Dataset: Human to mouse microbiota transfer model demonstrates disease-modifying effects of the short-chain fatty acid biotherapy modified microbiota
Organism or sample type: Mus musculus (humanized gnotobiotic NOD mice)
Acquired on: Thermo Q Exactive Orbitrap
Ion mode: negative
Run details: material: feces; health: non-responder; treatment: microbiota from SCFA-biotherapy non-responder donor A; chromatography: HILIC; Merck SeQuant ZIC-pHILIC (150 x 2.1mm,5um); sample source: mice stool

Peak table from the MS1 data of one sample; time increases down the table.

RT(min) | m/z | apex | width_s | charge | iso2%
4.69 | 208.591 | 1.7e6 | 6 | - | -
4.69 | 271.129 | 1.7e6 | 7 | - | -
4.69 | 428.209 | 1.6e6 | 5 | - | -
4.69 | 233.604 | 1.6e6 | 7 | - | -
4.69 | 311.162 | 1.6e6 | 7 | - | -
4.69 | 241.098 | 1.6e6 | 17 | - | -
4.69 | 326.172 | 1.5e6 | 11 | - | -
4.69 | 654.801 | 1.5e6 | 14 | - | -
4.69 | 206.078 | 1.4e6 | 17 | - | -
4.69 | 434.255 | 1.4e6 | 5 | - | -
4.69 | 199.115 | 1.4e6 | 6 | - | -
4.69 | 351.181 | 1.4e6 | 6 | - | -
4.69 | 222.593 | 1.4e6 | 7 | - | -
4.69 | 205.116 | 1.3e6 | 5 | - | -
4.69 | 293.152 | 1.2e6 | 7 | - | -
4.69 | 154.062 | 1.1e6 | 9 | - | -
4.69 | 233.146 | 1.0e6 | 5 | - | -
4.69 | 120.012 | 9.9e5 | 12 | - | -
4.69 | 224.645 | 8.6e5 | 9 | - | -
4.70 | 373.168 | 2.7e6 | 7 | - | -
4.70 | 379.212 | 2.6e6 | 13 | - | -
4.70 | 211.098 | 2.6e6 | 5 | - | -
4.70 | 399.199 | 2.5e6 | 5 | - | -
4.70 | 355.212 | 2.5e6 | 11 | - | -
4.70 | 561.304 | 2.3e6 | 14 | - | -
4.70 | 222.607 | 2.2e6 | 5 | - | -
4.70 | 323.658 | 2.2e6 | 8 | - | -
4.70 | 150.097 | 2.2e6 | 7 | - | -
4.70 | 164.113 | 2.1e6 | 6 | - | -
4.70 | 387.154 | 2.0e6 | 8 | - | -
4.70 | 341.659 | 2.0e6 | 11 | - | -
4.70 | 245.139 | 1.8e6 | 7 | - | -
4.70 | 404.210 | 1.8e6 | 6 | - | -
4.70 | 193.070 | 1.8e6 | 5 | - | -
4.70 | 193.115 | 1.6e6 | 7 | - | -
4.70 | 563.320 | 1.5e6 | 11 | - | -
4.70 | 199.097 | 1.4e6 | 6 | - | -
4.70 | 294.098 | 1.4e6 | 8 | - | -
4.70 | 443.228 | 1.4e6 | 5 | - | -
4.70 | 418.190 | 1.3e6 | 5 | - | -
4.70 | 399.238 | 1.2e6 | 17 | - | -
4.70 | 487.307 | 1.1e6 | 14 | - | -
4.70 | 363.180 | 1.1e6 | 6 | - | -
4.72 | 486.223 | 2.3e6 | 5 | - | -
4.72 | 266.127 | 1.3e6 | 7 | - | -
4.73 | 554.283 | 2.0e6 | 8 | - | -
4.73 | 257.239 | 8.0e5 | 9 | - | -
4.75 | 490.218 | 2.1e6 | 47 | - | -
4.75 | 503.250 | 1.5e6 | 6 | - | -
4.75 | 472.351 | 1.1e6 | 13 | - | -
4.75 | 215.083 | 9.6e5 | 7 | - | -
4.75 | 573.774 | 8.1e5 | 9 | - | -
4.76 | 235.170 | 7.2e5 | 11 | - | -
4.78 | 165.055 | 1.1e6 | 13 | - | -
4.79 | 556.325 | 1.3e6 | 10 | - | -
4.79 | 359.280 | 6.1e5 | 5 | - | -
4.81 | 484.314 | 1.4e6 | 10 | - | -
4.81 | 567.254 | 7.2e5 | 7 | - | -
4.81 | 144.975 | 6.2e5 | 6 | - | -
4.82 | 433.332 | 8.1e5 | 11 | - | -
4.82 | 298.116 | 6.9e5 | 5 | - | -
4.82 | 360.157 | 6.6e5 | 5 | - | -
4.82 | 259.181 | 6.0e5 | 6 | - | -
4.84 | 313.108 | 1.4e6 | 11 | - | -
4.84 | 512.269 | 9.3e5 | 11 | - | -
4.84 | 394.230 | 8.0e5 | 8 | - | -
4.84 | 221.045 | 5.4e5 | 5 | - | -
4.84 | 358.170 | 5.2e5 | 6 | - | -
4.85 | 474.366 | 1.5e6 | 11 | - | -
4.85 | 270.049 | 1.4e6 | 10 | - | -
4.85 | 100.985 | 1.2e6 | 5 | - | -
4.85 | 472.207 | 9.1e5 | 9 | - | -
4.85 | 469.331 | 7.7e5 | 9 | - | -
4.85 | 237.040 | 6.9e5 | 6 | - | -
4.85 | 123.902 | 6.6e5 | 5 | - | -
4.85 | 114.936 | 5.6e5 | 5 | - | -
4.87 | 809.469 | 1.9e6 | 14 | 1 | -
4.87 | 504.339 | 1.5e6 | 14 | - | -
4.87 | 480.310 | 1.2e6 | 11 | - | -
4.87 | 378.119 | 9.5e5 | 9 | - | -
4.87 | 371.243 | 6.9e5 | 7 | - | -
4.88 | 415.186 | 1.9e6 | 11 | - | -
4.88 | 377.172 | 1.0e6 | 13 | - | -
4.88 | 459.375 | 8.2e5 | 9 | - | -
4.88 | 281.151 | 5.7e5 | 5 | - | -
4.90 | 363.217 | 1.2e6 | 8 | - | -
4.90 | 340.188 | 1.0e6 | 13 | - | -
4.90 | 349.092 | 8.7e5 | 10 | - | -
4.90 | 291.054 | 7.0e5 | 5 | - | -
4.90 | 314.066 | 5.7e5 | 5 | - | -
4.91 | 357.167 | 2.3e6 | 13 | - | -
4.91 | 465.322 | 1.7e6 | 8 | - | -
4.91 | 361.140 | 1.3e6 | 12 | - | -
4.91 | 301.144 | 1.2e6 | 14 | - | -
4.91 | 390.202 | 8.7e5 | 10 | - | -
4.91 | 298.635 | 7.5e5 | 11 | - | -
4.91 | 319.131 | 7.5e5 | 5 | - | -
4.93 | 277.156 | 2.3e6 | 13 | - | -
4.93 | 305.125 | 2.2e6 | 10 | 2 | -
4.93 | 292.121 | 1.4e6 | 4 | - | -
4.93 | 267.135 | 1.3e6 | 9 | - | -
4.93 | 277.072 | 1.2e6 | 15 | - | -
4.93 | 334.177 | 7.3e5 | 5 | - | -
4.94 | 315.143 | 2.8e6 | 7 | - | -
4.94 | 289.111 | 2.5e6 | 14 | - | -
4.94 | 381.192 | 2.5e6 | 8 | - | -
4.94 | 309.146 | 2.4e6 | 8 | - | -
4.94 | 653.338 | 2.4e6 | 8 | - | -
4.94 | 329.197 | 2.2e6 | 7 | - | -
4.94 | 278.103 | 2.0e6 | 16 | - | -
4.94 | 183.102 | 1.9e6 | 9 | - | -
4.94 | 223.615 | 1.8e6 | 4 | - | -
4.94 | 283.131 | 1.8e6 | 5 | - | -
4.94 | 240.090 | 1.8e6 | 9 | - | -
4.94 | 377.087 | 1.7e6 | 40 | - | -
4.94 | 419.183 | 1.5e6 | 8 | - | -
4.94 | 309.097 | 1.3e6 | 36 | - | -
4.94 | 199.097 | 1.3e6 | 6 | - | -
4.94 | 421.186 | 1.3e6 | 11 | - | -
4.94 | 461.195 | 1.3e6 | 8 | - | -
4.94 | 323.659 | 1.3e6 | 5 | - | -
4.94 | 267.087 | 1.1e6 | 32 | - | -
4.94 | 185.118 | 1.0e6 | 5 | - | -
4.94 | 320.114 | 8.9e5 | 24 | - | -
4.94 | 284.127 | 8.4e5 | 9 | - | -
4.94 | 489.185 | 8.2e5 | 8 | - | -
4.96 | 215.618 | 2.8e6 | 5 | - | -
4.96 | 441.213 | 2.8e6 | 6 | - | -
4.96 | 211.097 | 2.7e6 | 7 | - | -
4.96 | 299.149 | 2.6e6 | 10 | - | -
4.96 | 503.250 | 2.6e6 | 5 | - | -
4.96 | 150.097 | 2.5e6 | 5 | - | -
4.96 | 219.588 | 2.5e6 | 6 | - | -
4.96 | 214.108 | 2.3e6 | 9 | - | -
4.96 | 347.244 | 2.2e6 | 7 | - | -
4.96 | 241.117 | 2.2e6 | 9 | - | -
4.96 | 265.144 | 2.1e6 | 5 | - | -
4.96 | 365.233 | 2.1e6 | 9 | - | -
4.96 | 300.193 | 2.0e6 | 8 | - | -
4.96 | 157.087 | 2.0e6 | 6 | - | -
4.96 | 253.144 | 2.0e6 | 6 | - | -
4.96 | 405.160 | 1.9e6 | 8 | - | -
4.96 | 193.070 | 1.7e6 | 6 | - | -
4.96 | 237.113 | 1.7e6 | 8 | - | -
4.96 | 347.207 | 1.7e6 | 6 | - | -
4.96 | 429.248 | 1.7e6 | 9 | - | -
4.96 | 253.108 | 1.7e6 | 16 | - | -
4.96 | 397.185 | 1.6e6 | 7 | - | -
4.96 | 426.221 | 1.6e6 | 8 | - | -
4.96 | 299.186 | 1.5e6 | 9 | - | -
4.96 | 127.076 | 1.5e6 | 5 | - | -
4.96 | 307.083 | 1.5e6 | 32 | - | -
4.96 | 417.248 | 1.5e6 | 10 | - | -
4.96 | 439.199 | 1.4e6 | 8 | - | -
4.96 | 293.133 | 1.4e6 | 5 | - | -
4.96 | 114.056 | 1.4e6 | 9 | - | -
4.96 | 357.213 | 1.3e6 | 7 | - | -
4.96 | 418.191 | 1.3e6 | 5 | - | -
4.96 | 426.191 | 1.3e6 | 4 | - | -
4.96 | 209.118 | 1.3e6 | 7 | - | -
4.96 | 348.157 | 1.3e6 | 9 | - | -
4.96 | 338.172 | 1.3e6 | 9 | - | -
4.96 | 363.181 | 1.2e6 | 8 | - | -
4.96 | 377.233 | 1.1e6 | 6 | - | -
4.96 | 129.092 | 1.1e6 | 8 | - | -
4.96 | 349.202 | 1.1e6 | 11 | - | -
4.96 | 225.077 | 1.1e6 | 80 | - | -
4.96 | 363.156 | 1.0e6 | 10 | - | -
4.96 | 335.126 | 1.0e6 | 10 | - | -
4.96 | 434.256 | 9.8e5 | 10 | - | -
4.96 | 215.111 | 9.6e5 | 11 | - | -
4.96 | 412.209 | 9.3e5 | 4 | - | -
4.96 | 424.206 | 9.2e5 | 6 | - | -
4.96 | 237.077 | 9.1e5 | 37 | - | -
4.96 | 287.057 | 8.6e5 | 34 | - | -
4.96 | 269.151 | 8.1e5 | 5 | - | -
4.96 | 374.164 | 7.7e5 | 5 | - | -
4.97 | 301.202 | 2.9e6 | 6 | - | -
4.97 | 409.259 | 2.8e6 | 13 | - | -
4.97 | 222.593 | 2.8e6 | 5 | - | -
4.97 | 381.228 | 2.8e6 | 10 | - | -
4.97 | 313.165 | 2.7e6 | 10 | - | -
4.97 | 260.615 | 2.7e6 | 5 | - | -
4.97 | 227.083 | 2.7e6 | 7 | - | -
4.97 | 298.141 | 2.7e6 | 5 | - | -
4.97 | 255.160 | 2.7e6 | 6 | - | -
4.97 | 339.180 | 2.4e6 | 5 | - | -
4.97 | 325.141 | 2.4e6 | 8 | - | -
4.97 | 369.191 | 2.4e6 | 5 | - | -
4.97 | 266.127 | 2.3e6 | 5 | - | -
4.97 | 323.162 | 2.3e6 | 6 | - | -
4.97 | 330.203 | 2.3e6 | 8 | - | -
4.97 | 257.175 | 2.3e6 | 5 | - | -
4.97 | 539.249 | 2.1e6 | 6 | - | -
4.97 | 245.139 | 1.9e6 | 33 | - | -
4.97 | 355.176 | 1.9e6 | 9 | - | -
4.97 | 244.605 | 1.9e6 | 5 | - | -
4.97 | 389.193 | 1.8e6 | 10 | - | -
4.97 | 336.157 | 1.8e6 | 5 | - | -
4.97 | 201.113 | 1.8e6 | 10 | - | -
